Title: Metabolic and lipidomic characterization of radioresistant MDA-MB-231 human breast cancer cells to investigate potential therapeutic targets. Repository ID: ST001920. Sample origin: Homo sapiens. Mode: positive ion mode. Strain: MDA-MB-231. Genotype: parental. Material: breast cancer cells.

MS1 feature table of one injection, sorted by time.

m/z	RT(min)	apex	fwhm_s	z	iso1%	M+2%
828.0	1.74	1.5e4	2	-	-	-
734.5	1.75	2.7e4	4	-	-	-
576.9	1.75	2.2e4	1	-	-	-
808.6	1.75	1.9e4	5	-	-	-
1015.4	1.75	1.7e4	4	-	-	-
590.7	1.75	1.6e4	5	-	-	-
613.0	1.75	2.2e4	3	-	-	-
591.0	1.75	2.0e4	5	-	-	-
684.2	1.75	1.8e4	2	-	-	-
748.2	1.75	1.8e4	16	-	-	-
643.0	1.75	1.6e4	6	-	-	-
520.5	1.75	1.5e4	2	-	-	-
611.6	1.75	2.3e4	8	-	-	-
816.9	1.75	2.3e4	1	-	-	-
563.8	1.75	1.8e4	2	-	-	-
593.7	1.75	1.8e4	2	-	-	-
770.6	1.75	1.6e4	5	-	-	-
772.6	1.75	1.6e4	5	-	-	-
1044.1	1.75	1.5e4	4	-	-	-
784.8	1.75	3.1e4	6	-	-	-
719.7	1.75	1.8e4	3	-	-	-
1054.1	1.75	1.8e4	3	-	-	-
759.9	1.76	2.9e4	3	-	-	-
532.1	1.76	2.6e4	9	-	-	-
608.1	1.76	2.4e4	7	-	-	-
718.4	1.76	2.3e4	6	-	-	-
1009.0	1.76	2.2e4	4	-	-	-
985.7	1.76	1.7e4	1	-	-	-
461.9	1.76	1.6e4	4	-	-	-
617.0	1.76	2.9e4	1	-	-	-
835.2	1.76	1.6e4	5	-	-	-
730.5	1.76	1.6e4	4	-	-	-
896.3	1.76	1.5e4	5	-	-	-
820.6	1.76	2.5e4	8	-	-	-
1014.7	1.76	1.9e4	5	-	-	-
747.1	1.76	1.6e4	3	-	-	-
536.9	1.76	1.5e4	4	-	-	-
624.2	1.76	1.8e4	5	-	-	-
794.4	1.76	1.7e4	5	-	-	-
592.9	1.76	2.8e4	13	-	-	-
776.1	1.76	1.6e4	4	-	-	-
600.8	1.76	1.5e4	8	-	-	-
533.2	1.76	1.5e4	8	-	-	-
810.5	1.77	2.1e4	7	-	-	-
822.3	1.77	1.9e4	5	-	-	-
1038.7	1.77	1.6e4	1	-	-	-
1033.6	1.77	1.6e4	11	-	-	-
1034.2	1.77	1.5e4	3	-	-	-
687.4	1.77	1.5e4	8	-	-	-
564.7	1.77	1.5e4	3	-	-	-
793.3	1.77	1.5e4	7	-	-	-
809.0	1.77	1.9e4	1	-	-	-
815.8	1.77	2.2e4	4	-	-	-
612.1	1.77	2.1e4	3	-	-	-
1057.3	1.77	2.0e4	2	-	-	-
563.9	1.77	2.0e4	5	-	-	-
1035.7	1.77	1.9e4	12	-	-	-
1027.8	1.77	1.7e4	3	-	-	-
814.5	1.77	2.0e4	6	-	-	-
1037.0	1.77	1.8e4	10	1	77	-
630.9	1.77	1.7e4	3	-	-	-
794.7	1.77	1.6e4	2	-	-	-
576.6	1.77	2.4e4	6	-	-	-
718.5	1.77	2.2e4	3	-	-	-
768.4	1.77	2.1e4	5	-	-	-
721.3	1.78	2.3e4	4	-	-	-
832.6	1.78	2.0e4	10	-	-	-
798.7	1.78	1.9e4	5	-	-	-
768.5	1.78	1.9e4	4	-	-	-
821.7	1.78	1.5e4	6	-	-	-
824.8	1.78	2.0e4	10	-	-	-
704.5	1.78	1.9e4	4	-	-	-
684.0	1.78	1.6e4	5	-	-	-
580.7	1.78	1.5e4	2	-	-	-
594.5	1.78	2.7e4	1	-	-	-
641.8	1.78	1.7e4	4	-	-	-
680.3	1.78	1.6e4	3	-	-	-
1168.1	1.78	1.5e4	3	-	-	-
508.7	1.78	2.2e4	9	-	-	-
791.2	1.78	2.2e4	5	-	-	-
677.1	1.78	1.6e4	4	-	-	-
784.6	1.79	3.0e4	3	-	-	-
834.8	1.79	1.7e4	1	-	-	-
773.3	1.79	1.6e4	12	-	-	-
613.6	1.79	1.5e4	2	-	-	-
780.4	1.79	1.5e4	3	-	-	-
816.5	1.79	2.9e4	10	-	-	-
626.9	1.79	2.3e4	11	-	-	-
985.4	1.79	2.1e4	6	1	71	-
1072.3	1.79	1.6e4	3	-	-	-
1043.4	1.79	1.6e4	4	-	-	-
532.2	1.79	2.4e4	5	-	-	-
576.8	1.79	1.9e4	1	-	-	-
641.1	1.79	1.8e4	12	-	-	-
750.2	1.79	1.8e4	5	-	-	-
822.5	1.79	1.7e4	10	-	-	-
690.3	1.79	1.7e4	1	1	62	-
704.9	1.79	1.5e4	1	-	-	-
806.5	1.79	1.9e4	9	-	-	-
625.9	1.79	1.9e4	8	-	-	-
